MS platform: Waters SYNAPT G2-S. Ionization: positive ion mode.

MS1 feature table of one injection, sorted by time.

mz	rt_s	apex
203.143	351	7.7e2
299.162	351	6.8e2
469.169	351	6.4e2
309.168	351	6.3e2
321.167	351	5.7e2
203.179	351	5.4e2
195.088	351	4.9e2
149.024	351	4.3e2
109.064	359	5.3e2
317.085	368	9.5e2
161.069	371	1.1e3
219.088	371	1.0e3
203.027	371	5.8e2
109.058	376	1.0e3
351.002	376	9.8e2
467.003	376	9.5e2
173.064	376	9.2e2
141.927	376	8.0e2
147.059	380	1.1e3
321.040	380	1.1e3
115.919	380	1.1e3
291.041	380	1.1e3
471.030	380	9.5e2
239.070	380	8.7e2
100.917	380	7.6e2
247.071	380	7.3e2
175.079	380	7.1e2
235.131	409	9.4e2
331.188	409	9.3e2
337.199	409	8.9e2
245.154	409	8.4e2
229.158	409	8.2e2
183.118	409	7.5e2
351.215	409	7.4e2
159.956	409	7.0e2
305.152	409	6.7e2
273.185	409	6.0e2
317.210	409	5.3e2
421.217	409	5.0e2
307.189	409	5.0e2
333.203	409	4.9e2
181.072	409	4.8e2
207.101	409	4.6e2
301.143	409	4.0e2
365.193	412	1.0e3
395.239	412	1.0e3
347.183	412	9.4e2
253.195	412	8.7e2
295.152	412	8.2e2
463.191	412	8.2e2
425.214	412	8.1e2
261.146	412	7.8e2
289.178	412	7.3e2
109.101	412	7.2e2
219.138	412	7.2e2
325.198	412	6.9e2
301.216	412	6.7e2
191.107	412	6.4e2
275.126	412	6.0e2
457.177	412	5.6e2
115.054	412	5.4e2
287.161	412	5.4e2
373.199	412	5.4e2
367.207	412	5.3e2
335.183	412	5.3e2
265.141	412	5.0e2
311.184	412	4.9e2
143.085	412	3.4e2
455.225	417	8.4e2
375.213	417	7.8e2
149.133	417	7.6e2
291.194	417	5.0e2
185.132	417	3.7e2
173.132	421	9.1e2
321.165	421	8.0e2
263.200	421	7.8e2
305.172	421	7.6e2
129.070	421	7.4e2
213.164	421	6.8e2
231.175	421	5.8e2
149.025	421	4.8e2
191.143	421	3.7e2
414.268	421	3.3e2
177.127	426	9.0e2
299.164	426	5.8e2
259.169	426	5.2e2
285.187	426	3.3e2
207.110	429	3.8e2
148.112	434	8.3e2
279.232	434	6.8e2
140.069	434	5.2e2
195.087	434	4.1e2
201.956	434	3.3e2
469.239	437	5.5e2
142.966	437	3.5e2
171.149	441	9.9e2
495.255	441	5.5e2
437.249	441	5.4e2
193.130	441	2.3e2
339.159	441	2.2e2
126.960	449	4.5e2
213.110	449	1.7e2
405.224	454	9.3e2
443.199	454	8.7e2
101.509	454	2.0e2
174.088	457	3.1e2
277.178	457	2.3e2
162.964	457	1.3e2
350.253	462	1.0e3
173.078	462	8.4e2
194.118	462	6.1e2
257.136	462	2.0e2
376.261	465	9.6e2
313.076	465	3.6e2
143.959	465	3.3e2
413.268	465	2.9e2
272.295	469	6.1e2
116.973	469	2.8e2
140.987	469	2.7e2
140.993	474	5.3e2
132.056	474	2.6e2
152.071	474	2.2e2
313.080	477	4.1e2
249.183	477	3.7e2
245.150	477	2.5e2
114.092	477	1.2e2
187.127	482	5.9e2
337.235	482	4.8e2
371.161	482	3.2e2
125.970	482	2.5e2
130.086	482	2.5e2
305.154	482	2.2e2
116.963	482	1.8e2
236.167	485	3.5e2
184.887	485	3.3e2
114.980	485	2.8e2
125.071	485	2.6e2
123.056	485	2.6e2
351.211	485	2.6e2
104.071	485	1.8e2
361.147	485	1.7e2
165.991	490	4.0e2
349.032	490	1.8e2
130.067	490	1.7e2
334.065	493	4.4e2
140.996	493	3.8e2
133.975	493	2.8e2
117.071	493	9.9e1
436.342	497	2.9e2
183.113	497	2.4e2
158.964	497	1.8e2
100.076	497	1.7e2
100.510	501	5.7e2
197.128	501	1.8e2
219.140	501	1.8e2
142.984	501	1.7e2
140.976	501	1.4e2
102.954	505	3.7e2
143.981	505	2.4e2
233.078	505	2.2e2
142.990	505	1.9e2
133.064	509	9.6e2
117.960	509	7.3e2
235.167	509	4.6e2
118.065	509	3.4e2
245.103	509	3.2e2
134.070	509	2.8e2
220.111	509	2.6e2
213.146	509	2.0e2
203.106	509	1.3e2
261.130	513	3.3e2
101.964	513	2.6e2
285.204	513	2.2e2
167.987	513	2.0e2
137.108	513	2.0e2
227.126	513	1.8e2
126.090	513	1.8e2
293.174	513	1.4e2
335.217	518	3.8e2
395.238	518	2.9e2
335.060	518	2.3e2
405.171	518	1.7e2
308.155	518	1.6e2
385.176	521	4.9e2
132.077	521	3.4e2
315.135	521	3.0e2
109.075	521	2.2e2
108.068	521	2.2e2
185.115	521	1.9e2
537.308	524	6.5e2
215.122	524	3.8e2
238.223	524	2.1e2
149.024	529	8.2e2
141.067	529	3.4e2
174.090	529	2.6e2
247.168	529	2.2e2
291.155	529	1.2e2
210.157	529	1.2e2
174.128	533	3.1e2
242.847	533	2.4e2
121.040	533	1.9e2
295.190	533	1.9e2
306.896	533	1.7e2
551.433	533	1.6e2
145.105	537	4.1e2
218.107	537	1.7e2
178.123	537	1.4e2
156.010	537	1.4e2
174.125	541	3.4e2
171.101	541	3.3e2
291.230	541	3.3e2
349.183	541	2.8e2
136.048	541	2.7e2
194.119	541	2.6e2
110.071	541	2.3e2
393.209	541	2.1e2
267.156	541	1.6e2
245.101	545	3.2e2
383.183	545	2.3e2
255.123	545	1.4e2
273.186	545	1.4e2
334.067	549	2.7e2
239.090	549	2.1e2
251.159	549	1.6e2
350.255	549	1.6e2
240.231	552	3.9e2
533.344	552	2.0e2
156.042	552	1.9e2
179.106	552	1.7e2
157.080	552	1.6e2
213.106	557	3.0e2
194.116	557	2.8e2
557.092	557	2.5e2
285.077	557	1.6e2
153.064	557	1.5e2
231.120	557	1.3e2
199.181	560	5.0e2
443.332	560	4.0e2
347.182	560	2.5e2
285.203	560	2.3e2
181.073	560	1.7e2
114.091	560	1.6e2
166.084	565	1.0e3
184.889	565	7.9e2
360.243	565	3.4e2
152.022	565	2.4e2
289.126	565	1.9e2
182.082	565	1.3e2
333.149	565	1.2e2
274.169	565	1.2e2
332.330	568	3.4e2
355.274	568	2.6e2
271.151	568	2.3e2
437.236	568	2.1e2
305.159	568	1.6e2
259.150	568	1.5e2
284.815	568	1.5e2
138.055	568	1.4e2
256.263	573	8.3e2
399.306	573	6.0e2
327.226	573	5.1e2
144.993	573	4.9e2
371.255	573	4.9e2
230.248	573	3.3e2
224.030	573	2.1e2
277.176	573	1.8e2
178.122	573	1.8e2
269.099	573	1.4e2
337.235	577	9.8e2
317.120	577	5.3e2
487.356	577	4.7e2
160.097	577	3.7e2
405.169	577	2.2e2
471.327	577	1.9e2
187.094	577	1.9e2
402.355	577	1.3e2
158.096	580	3.1e2
110.071	580	2.6e2
705.512	580	2.6e2
265.254	580	2.3e2
308.152	580	1.9e2
320.864	580	1.6e2
285.130	580	1.3e2
282.221	585	8.7e2
144.990	585	2.7e2
233.078	585	2.5e2
429.240	585	2.3e2
293.174	585	1.7e2
336.837	585	1.6e2
147.092	585	1.3e2
150.103	588	2.3e2
248.136	588	2.3e2
215.090	588	2.2e2
109.077	588	2.1e2
237.110	588	2.0e2
299.163	593	5.6e2
334.065	593	4.4e2
145.106	593	4.1e2
166.098	593	2.5e2
360.239	593	2.3e2
136.023	593	2.1e2
227.156	593	1.8e2
162.112	593	1.6e2
343.297	593	1.5e2
235.093	593	1.4e2
124.075	593	1.4e2
268.850	596	2.4e2
229.083	596	2.3e2
514.879	596	1.5e2
333.095	596	1.2e2
156.077	601	9.9e2
200.862	601	5.0e2
182.057	601	5.0e2
375.211	601	3.5e2
362.922	601	2.6e2
323.125	601	2.0e2
167.081	601	1.9e2
304.300	601	1.9e2
210.193	601	1.5e2
275.126	601	1.4e2
261.110	604	3.4e2
421.232	604	3.2e2
161.097	604	2.0e2
140.068	604	1.2e2
237.185	608	4.6e2
327.102	608	2.8e2
121.040	608	2.0e2
132.078	608	1.5e2
311.126	612	7.2e2
315.177	612	2.9e2
232.896	612	2.8e2
252.876	612	2.6e2
261.129	612	2.6e2
165.114	612	2.1e2
132.062	615	4.4e2
219.137	615	3.8e2
495.338	615	2.9e2
349.185	615	2.5e2
268.264	615	2.3e2
305.158	615	2.1e2
283.224	615	1.7e2
129.014	615	1.2e2
238.226	620	2.8e2
148.087	620	2.4e2
781.144	620	2.3e2
216.836	620	2.3e2
280.097	620	1.5e2
130.065	620	1.5e2
274.167	620	1.3e2
234.893	620	1.3e2
229.103	620	9.7e1
291.156	623	2.5e2
779.150	623	2.0e2
210.155	623	1.7e2
277.104	623	9.3e1
251.237	627	5.1e2
257.136	627	4.3e2
243.120	627	3.3e2
182.060	627	2.1e2
326.379	627	1.9e2
307.188	627	1.5e2
524.358	631	4.3e2
258.277	631	2.3e2
335.063	631	2.1e2
219.138	631	1.9e2
320.863	631	1.4e2
216.925	631	1.4e2
143.039	631	1.3e2
167.086	631	1.2e2
136.113	635	2.8e2
285.130	635	1.9e2
248.870	635	1.8e2
133.077	635	1.6e2
230.245	635	1.5e2
429.240	639	1.1e3
413.265	639	7.4e2
200.864	639	3.6e2
171.100	639	3.5e2
237.186	639	3.1e2
780.149	639	1.9e2
136.022	639	1.5e2
231.136	639	1.4e2
343.297	643	1.8e2
430.390	643	1.3e2
210.159	647	2.7e2
310.912	647	1.8e2
420.883	647	1.8e2
109.077	647	1.5e2
177.089	647	1.4e2
402.357	647	1.4e2
361.151	650	2.5e2
109.075	650	2.2e2
650.846	650	1.8e2
207.109	650	1.2e2
223.205	654	8.1e2
203.108	654	2.4e2
338.341	658	6.0e2
158.096	658	4.6e2
271.149	658	2.9e2
219.139	658	2.4e2
